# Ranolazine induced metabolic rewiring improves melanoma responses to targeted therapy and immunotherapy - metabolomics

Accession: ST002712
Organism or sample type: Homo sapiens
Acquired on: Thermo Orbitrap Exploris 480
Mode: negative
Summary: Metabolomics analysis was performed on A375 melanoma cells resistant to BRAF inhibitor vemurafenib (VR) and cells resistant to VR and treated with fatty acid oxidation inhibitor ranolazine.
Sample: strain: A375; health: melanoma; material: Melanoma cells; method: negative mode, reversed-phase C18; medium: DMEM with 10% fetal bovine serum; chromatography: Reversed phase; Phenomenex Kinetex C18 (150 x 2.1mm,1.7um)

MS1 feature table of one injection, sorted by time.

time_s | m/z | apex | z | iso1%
2 | 115.040 | 2.1e5 | - | -
2 | 112.986 | 1.2e5 | - | -
3 | 127.001 | 2.7e5 | - | -
3 | 194.906 | 1.8e5 | - | -
3 | 94.981 | 1.3e5 | - | -
4 | 112.986 | 1.2e5 | - | -
4 | 115.040 | 2.1e5 | - | -
4 | 96.970 | 1.5e5 | - | -
5 | 89.024 | 4.7e5 | - | -
6 | 121.030 | 2.3e5 | - | -
6 | 127.001 | 2.4e5 | - | -
7 | 115.040 | 2.1e5 | - | -
7 | 194.906 | 2.0e5 | - | -
7 | 161.046 | 1.3e5 | - | -
7 | 87.009 | 2.0e5 | - | -
7 | 113.024 | 7.8e4 | - | -
8 | 127.001 | 2.5e5 | - | -
8 | 89.024 | 4.3e5 | - | -
9 | 87.009 | 2.0e5 | - | -
9 | 157.087 | 1.5e5 | - | -
10 | 161.046 | 1.1e5 | - | -
10 | 68.014 | 2.8e5 | - | -
11 | 117.929 | 1.0e5 | - | -
11 | 127.001 | 2.6e5 | - | -
11 | 87.009 | 2.0e5 | - | -
11 | 112.986 | 1.2e5 | - | -
12 | 157.087 | 1.5e5 | - | -
12 | 97.041 | 1.9e5 | - | -
13 | 98.025 | 3.2e5 | - | -
13 | 69.009 | 1.3e5 | - | -
13 | 94.981 | 1.2e5 | - | -
13 | 89.024 | 4.6e5 | - | -
13 | 127.001 | 2.8e5 | - | -
13 | 115.040 | 2.3e5 | - | -
14 | 127.001 | 2.5e5 | - | -
14 | 87.009 | 2.1e5 | - | -
14 | 117.929 | 1.1e5 | - | -
14 | 157.087 | 1.4e5 | - | -
14 | 115.040 | 2.2e5 | - | -
14 | 87.045 | 1.2e5 | - | -
15 | 171.103 | 1.7e5 | - | -
15 | 145.963 | 1.6e5 | - | -
15 | 194.906 | 1.9e5 | - | -
15 | 103.015 | 8.7e4 | - | -
15 | 134.895 | 1.4e5 | - | -
16 | 87.009 | 1.8e5 | - | -
16 | 141.017 | 4.8e5 | - | -
17 | 157.087 | 1.5e5 | - | -
17 | 134.895 | 2.0e5 | - | -
17 | 112.986 | 1.3e5 | - | -
17 | 94.981 | 1.3e5 | - | -
17 | 121.030 | 2.4e5 | - | -
17 | 87.045 | 1.2e5 | - | -
17 | 127.001 | 2.6e5 | - | -
17 | 127.040 | 7.4e4 | - | -
18 | 96.970 | 1.4e5 | - | -
18 | 74.025 | 3.5e5 | - | -
18 | 68.014 | 2.9e5 | - | -
19 | 157.087 | 1.5e5 | - | -
19 | 127.040 | 7.5e4 | - | -
19 | 73.030 | 1.3e5 | - | -
19 | 113.024 | 8.5e4 | - | -
20 | 89.024 | 4.8e5 | - | -
20 | 98.025 | 3.2e5 | - | -
20 | 145.963 | 1.6e5 | - | -
21 | 121.030 | 2.3e5 | - | -
21 | 187.010 | 9.6e4 | - | -
21 | 115.040 | 2.2e5 | - | -
21 | 87.009 | 2.1e5 | - | -
21 | 112.986 | 1.3e5 | - | -
23 | 87.009 | 1.8e5 | - | -
23 | 236.971 | 3.0e5 | - | -
23 | 127.001 | 2.6e5 | - | -
23 | 115.040 | 2.2e5 | - | -
24 | 238.969 | 5.2e4 | - | -
24 | 87.009 | 1.9e5 | - | -
24 | 235.974 | 6.5e5 | - | -
25 | 115.040 | 2.2e5 | - | -
25 | 101.061 | 1.5e5 | - | -
25 | 220.960 | 1.4e5 | - | -
26 | 417.322 | 1.5e5 | 1 | 22
26 | 403.306 | 5.3e4 | 1 | 28
26 | 112.986 | 1.3e5 | - | -
26 | 187.010 | 7.8e4 | - | -
26 | 176.950 | 5.4e4 | - | -
26 | 885.550 | 2.5e5 | 1 | 56
26 | 747.518 | 1.9e5 | 1 | 49
26 | 788.545 | 1.8e5 | 1 | 44
26 | 94.981 | 1.3e5 | - | -
26 | 742.540 | 1.1e5 | 1 | 44
26 | 861.550 | 9.4e4 | 1 | 57
26 | 722.513 | 8.9e4 | 1 | 55
26 | 835.534 | 8.8e4 | 1 | 69
26 | 863.566 | 8.6e4 | 1 | 65
26 | 746.514 | 7.7e4 | - | -
26 | 766.539 | 7.4e4 | 1 | 50
26 | 760.513 | 6.7e4 | 1 | 40
26 | 786.529 | 6.7e4 | 1 | 40
26 | 883.534 | 5.7e4 | 1 | 62
26 | 222.956 | 5.7e4 | - | -
26 | 775.550 | 5.5e4 | 1 | 56
26 | 834.529 | 5.4e4 | - | -
27 | 127.001 | 2.6e5 | - | -
27 | 121.030 | 2.5e5 | - | -
27 | 115.040 | 2.0e5 | - | -
27 | 87.009 | 2.0e5 | - | -
27 | 127.001 | 2.5e5 | - | -
28 | 174.955 | 1.1e5 | - | -
28 | 96.970 | 1.3e5 | - | -
29 | 157.087 | 1.5e5 | - | -
29 | 109.041 | 1.2e5 | - | -
29 | 141.017 | 4.8e5 | - | -
29 | 176.970 | 6.8e4 | - | -
30 | 194.906 | 2.0e5 | - | -
30 | 129.056 | 2.2e5 | - | -
30 | 96.970 | 1.4e5 | - | -
31 | 194.906 | 2.3e5 | - | -
31 | 216.854 | 1.4e5 | - | -
31 | 74.025 | 3.8e5 | - | -
31 | 342.044 | 2.3e5 | 1 | 16
31 | 143.108 | 2.1e5 | - | -
32 | 419.988 | 7.2e5 | 1 | 15
32 | 403.008 | 2.2e5 | - | -
32 | 549.953 | 5.3e4 | - | -
32 | 600.898 | 8.0e4 | - | -
32 | 607.914 | 6.5e4 | - | -
32 | 325.065 | 6.4e4 | - | -
32 | 641.132 | 5.4e4 | - | -
32 | 527.971 | 5.6e5 | 1 | 10
32 | 562.906 | 2.9e5 | 1 | 33
32 | 240.051 | 2.7e5 | - | -
32 | 522.934 | 2.3e5 | 2 | 67
32 | 522.433 | 2.2e5 | - | -
32 | 157.087 | 2.0e5 | - | -
32 | 598.902 | 1.8e5 | - | -
32 | 301.475 | 1.1e5 | - | -
32 | 438.914 | 1.1e5 | - | -
32 | 282.447 | 1.1e5 | - | -
32 | 541.946 | 1.0e5 | - | -
32 | 260.488 | 7.8e4 | - | -
32 | 608.912 | 7.8e4 | - | -
32 | 530.931 | 7.5e4 | - | -
32 | 271.473 | 7.4e4 | - | -
32 | 511.420 | 7.3e4 | 2 | 89
32 | 440.985 | 6.8e4 | - | -
32 | 441.484 | 6.4e4 | - | -
32 | 303.952 | 6.4e4 | - | -
32 | 503.973 | 5.8e4 | - | -
32 | 603.956 | 5.7e4 | - | -
33 | 621.929 | 3.5e5 | - | -
33 | 240.977 | 2.9e5 | - | -
33 | 622.927 | 2.7e5 | 1 | 50
33 | 488.045 | 2.6e5 | 1 | 25
33 | 561.908 | 2.5e5 | - | -
33 | 533.948 | 2.4e5 | 2 | 99
33 | 577.903 | 1.6e5 | - | -
33 | 471.066 | 1.4e5 | - | -
33 | 660.058 | 1.3e5 | - | -
33 | 278.952 | 1.1e5 | - | -
33 | 498.935 | 9.8e4 | - | -
33 | 543.966 | 9.4e4 | - | -
33 | 521.943 | 8.9e4 | - | -
33 | 438.935 | 7.8e4 | - | -
33 | 827.058 | 7.7e4 | - | -
33 | 473.039 | 6.6e4 | - | -
33 | 510.921 | 6.5e4 | - | -
33 | 508.996 | 5.7e4 | - | -
33 | 585.885 | 5.5e4 | - | -
33 | 215.982 | 5.5e4 | - | -
33 | 597.919 | 5.4e4 | - | -
33 | 429.472 | 5.2e4 | - | -
33 | 285.073 | 6.5e5 | - | -
33 | 111.009 | 3.0e5 | - | -
33 | 489.076 | 3.0e5 | - | -
33 | 115.040 | 3.0e5 | - | -
33 | 371.538 | 2.8e5 | 2 | 32
33 | 263.475 | 2.0e5 | - | -
33 | 377.033 | 1.6e5 | - | -
33 | 134.047 | 1.5e5 | - | -
33 | 450.947 | 1.2e5 | - | -
33 | 322.003 | 1.0e5 | - | -
33 | 845.984 | 9.5e4 | - | -
33 | 643.080 | 5.5e4 | - | -
33 | 432.971 | 5.5e4 | - | -
33 | 200.994 | 5.2e4 | - | -
33 | 289.010 | 5.9e5 | 2 | 20
33 | 288.947 | 4.5e5 | - | -
33 | 159.528 | 4.3e5 | 2 | 18
33 | 504.943 | 4.1e5 | - | -
33 | 115.051 | 3.7e5 | - | -
33 | 401.051 | 3.1e5 | - | -
33 | 268.445 | 2.9e5 | - | -
33 | 216.051 | 2.9e5 | - | -
33 | 121.030 | 2.8e5 | - | -
33 | 268.943 | 2.1e5 | 2 | 43
33 | 183.996 | 1.9e5 | - | -
33 | 399.010 | 1.7e5 | - | -
33 | 69.009 | 1.5e5 | - | -
33 | 256.902 | 1.4e5 | - | -
33 | 353.004 | 1.2e5 | - | -
33 | 109.041 | 1.2e5 | - | -
33 | 305.570 | 9.5e4 | - | -
33 | 298.954 | 9.0e4 | - | -
33 | 202.950 | 7.9e4 | - | -
33 | 199.170 | 7.9e4 | - | -
33 | 256.972 | 6.8e4 | - | -
33 | 523.935 | 6.6e4 | - | -
33 | 418.955 | 6.0e4 | - | -
33 | 264.952 | 5.3e5 | - | -
33 | 418.030 | 3.1e5 | - | -
33 | 360.971 | 3.0e5 | - | -
33 | 113.024 | 2.6e5 | - | -
33 | 252.486 | 2.4e5 | - | -
33 | 175.025 | 2.0e5 | - | -
33 | 171.103 | 2.0e5 | - | -
33 | 304.079 | 1.7e5 | - | -
33 | 129.092 | 1.6e5 | - | -
33 | 524.982 | 1.4e5 | - | -
33 | 147.030 | 1.3e5 | - | -
33 | 232.939 | 1.1e5 | - | -
33 | 232.011 | 9.9e4 | - | -
33 | 498.956 | 9.4e4 | - | -
33 | 678.985 | 7.8e4 | - | -
33 | 365.520 | 7.3e4 | - | -
33 | 583.991 | 7.2e4 | - | -
33 | 359.002 | 6.7e4 | - | -
33 | 380.015 | 6.3e4 | - | -
33 | 91.004 | 6.2e4 | - | -
33 | 668.954 | 5.8e4 | - | -
33 | 128.527 | 5.2e4 | - | -
34 | 388.945 | 6.3e5 | - | -
34 | 368.999 | 5.5e5 | 1 | 14
34 | 192.018 | 3.6e5 | - | -
34 | 266.900 | 2.9e5 | - | -
34 | 484.966 | 2.7e5 | - | -
34 | 86.025 | 2.6e5 | - | -
34 | 273.966 | 2.5e5 | - | -
34 | 145.963 | 2.2e5 | - | -
34 | 323.029 | 1.6e5 | - | -
34 | 285.911 | 1.5e5 | - | -
34 | 599.900 | 1.5e5 | - | -
34 | 550.025 | 1.5e5 | - | -
34 | 532.962 | 1.3e5 | - | -
34 | 289.961 | 1.3e5 | - | -
34 | 158.939 | 1.2e5 | - | -
34 | 717.024 | 1.1e5 | - | -
34 | 542.445 | 1.1e5 | - | -
34 | 206.968 | 1.0e5 | - | -
34 | 691.982 | 9.2e4 | - | -
34 | 422.088 | 8.1e4 | - | -
34 | 531.098 | 7.8e4 | - | -
34 | 360.034 | 7.0e4 | - | -
34 | 450.448 | 6.8e4 | - | -
34 | 158.924 | 6.4e4 | - | -
34 | 436.956 | 6.1e4 | - | -
34 | 267.438 | 5.8e4 | - | -
34 | 290.945 | 5.5e4 | - | -
34 | 334.957 | 5.3e4 | - | -
34 | 822.957 | 5.3e4 | - | -
34 | 308.978 | 5.9e5 | - | -
34 | 370.979 | 4.2e5 | - | -
34 | 608.079 | 3.4e5 | - | -
34 | 289.445 | 3.2e5 | - | -
34 | 305.069 | 3.0e5 | - | -
34 | 306.961 | 2.7e5 | - | -
34 | 352.968 | 2.3e5 | - | -
34 | 211.001 | 2.2e5 | - | -
34 | 87.045 | 1.8e5 | - | -
34 | 497.937 | 1.3e5 | - | -
34 | 319.007 | 1.3e5 | - | -
34 | 236.016 | 1.3e5 | - | -
34 | 693.997 | 1.2e5 | - | -
34 | 246.939 | 1.1e5 | - | -
34 | 418.990 | 1.1e5 | - | -
34 | 587.030 | 1.0e5 | - | -
34 | 286.076 | 1.0e5 | - | -
34 | 539.879 | 1.0e5 | - | -
34 | 248.974 | 9.3e4 | - | -
34 | 294.467 | 8.3e4 | - | -
34 | 204.035 | 8.3e4 | - | -
34 | 396.022 | 8.1e4 | - | -
34 | 452.995 | 7.2e4 | - | -
34 | 292.945 | 6.5e4 | - | -
34 | 135.045 | 5.9e4 | - | -
34 | 268.916 | 6.5e5 | - | -
34 | 67.342 | 3.7e5 | - | -
34 | 176.936 | 2.6e5 | - | -
34 | 377.013 | 2.2e5 | - | -
34 | 264.943 | 1.8e5 | - | -
34 | 490.060 | 1.7e5 | - | -
34 | 251.962 | 1.7e5 | - | -
34 | 473.082 | 1.6e5 | - | -
34 | 611.145 | 1.6e5 | - | -
34 | 127.040 | 1.3e5 | - | -
34 | 103.015 | 1.1e5 | - | -
34 | 628.057 | 1.1e5 | - | -
34 | 248.935 | 8.6e4 | - | -
34 | 465.982 | 8.5e4 | - | -
34 | 308.956 | 8.2e4 | - | -
34 | 421.064 | 8.1e4 | - | -
34 | 269.916 | 7.1e4 | - | -
34 | 494.047 | 6.8e4 | - | -
34 | 318.528 | 5.6e4 | - | -
34 | 247.057 | 3.3e5 | - | -
34 | 266.958 | 2.9e5 | - | -
34 | 336.973 | 2.0e5 | - | -
34 | 73.030 | 1.7e5 | - | -
34 | 401.016 | 1.5e5 | - | -
34 | 290.968 | 1.2e5 | - | -
34 | 338.066 | 9.6e4 | - | -
34 | 310.531 | 8.7e4 | - | -
34 | 499.932 | 6.1e4 | - | -
35 | 75.009 | 6.0e5 | - | -
35 | 98.025 | 3.7e5 | - | -
35 | 174.947 | 2.7e5 | - | -
35 | 318.424 | 2.2e5 | - | -
35 | 313.079 | 1.3e5 | - | -
35 | 660.883 | 1.2e5 | - | -
35 | 178.973 | 1.2e5 | - | -
35 | 458.948 | 1.1e5 | - | -
35 | 193.969 | 9.2e4 | - | -
35 | 637.856 | 7.9e4 | - | -
35 | 194.928 | 5.2e4 | - | -
35 | 275.017 | 7.3e5 | - | -
35 | 354.984 | 4.3e5 | - | -
35 | 329.938 | 1.9e5 | - | -
35 | 625.948 | 1.5e5 | - | -
35 | 178.884 | 1.3e5 | - | -
35 | 602.920 | 1.3e5 | - | -
35 | 427.026 | 6.2e5 | - | -
35 | 436.966 | 5.8e5 | - | -
35 | 401.060 | 4.9e5 | - | -
35 | 418.039 | 3.5e5 | - | -
35 | 579.954 | 3.2e5 | - | -
35 | 319.044 | 2.3e5 | - | -
35 | 500.972 | 2.3e5 | - | -
35 | 282.020 | 2.3e5 | - | -
35 | 677.931 | 1.3e5 | - | -
35 | 535.037 | 1.2e5 | - | -
35 | 176.927 | 9.9e4 | - | -
35 | 675.880 | 9.1e4 | - | -
36 | 580.938 | 6.9e5 | - | -
36 | 227.402 | 4.2e5 | - | -
36 | 534.943 | 4.1e5 | - | -
36 | 601.936 | 2.6e5 | - | -
36 | 704.051 | 2.3e5 | - | -
36 | 678.915 | 1.7e5 | - | -
36 | 372.994 | 1.4e5 | - | -
36 | 362.929 | 1.0e5 | - | -
36 | 212.981 | 9.9e4 | - | -
36 | 656.075 | 9.0e4 | - | -
36 | 120.981 | 7.1e4 | - | -
36 | 503.959 | 4.9e5 | - | -
36 | 619.961 | 3.1e5 | - | -
36 | 303.012 | 2.9e5 | - | -
36 | 304.087 | 2.5e5 | - | -
36 | 380.940 | 2.3e5 | - | -
36 | 229.047 | 1.5e5 | - | -
36 | 723.924 | 1.3e5 | - | -
36 | 138.971 | 9.3e4 | - | -
36 | 711.117 | 1.8e5 | - | -
36 | 759.858 | 1.3e5 | - | -
36 | 289.033 | 4.8e5 | - | -
36 | 101.024 | 4.6e5 | - | -
36 | 71.014 | 4.4e5 | - | -
36 | 230.991 | 4.3e5 | - | -
36 | 129.019 | 3.7e5 | - | -
36 | 176.045 | 3.6e5 | - | -
36 | 446.820 | 2.7e5 | - | -
36 | 480.982 | 2.4e5 | - | -
36 | 169.994 | 2.2e5 | - | -
36 | 597.885 | 2.2e5 | - | -
36 | 286.843 | 1.8e5 | - | -
36 | 717.937 | 1.2e5 | - | -
37 | 135.895 | 3.8e5 | - | -
37 | 185.989 | 3.2e5 | - | -
37 | 544.797 | 1.8e5 | - | -
37 | 663.025 | 1.6e5 | - | -
37 | 80.963 | 1.4e5 | - | -
37 | 326.989 | 2.5e5 | - | -
37 | 404.053 | 2.4e5 | - | -
37 | 85.004 | 2.4e5 | - | -
37 | 170.046 | 2.3e5 | - | -
37 | 757.862 | 1.5e5 | - | -
37 | 294.928 | 5.5e5 | - | -
37 | 701.942 | 5.4e5 | - | -
37 | 329.439 | 2.2e5 | - | -
37 | 366.960 | 2.1e5 | - | -
37 | 782.809 | 2.0e5 | - | -
37 | 349.054 | 2.0e5 | - | -
37 | 142.975 | 2.0e5 | - | -
37 | 588.075 | 1.8e5 | - | -
37 | 197.895 | 1.7e5 | - | -
37 | 445.053 | 1.7e5 | - | -
37 | 642.774 | 1.5e5 | - | -
37 | 114.020 | 7.4e5 | - | -
37 | 130.051 | 6.9e5 | - | -
37 | 507.993 | 4.5e5 | - | -
37 | 867.897 | 3.9e5 | - | -
37 | 88.988 | 3.2e5 | - | -
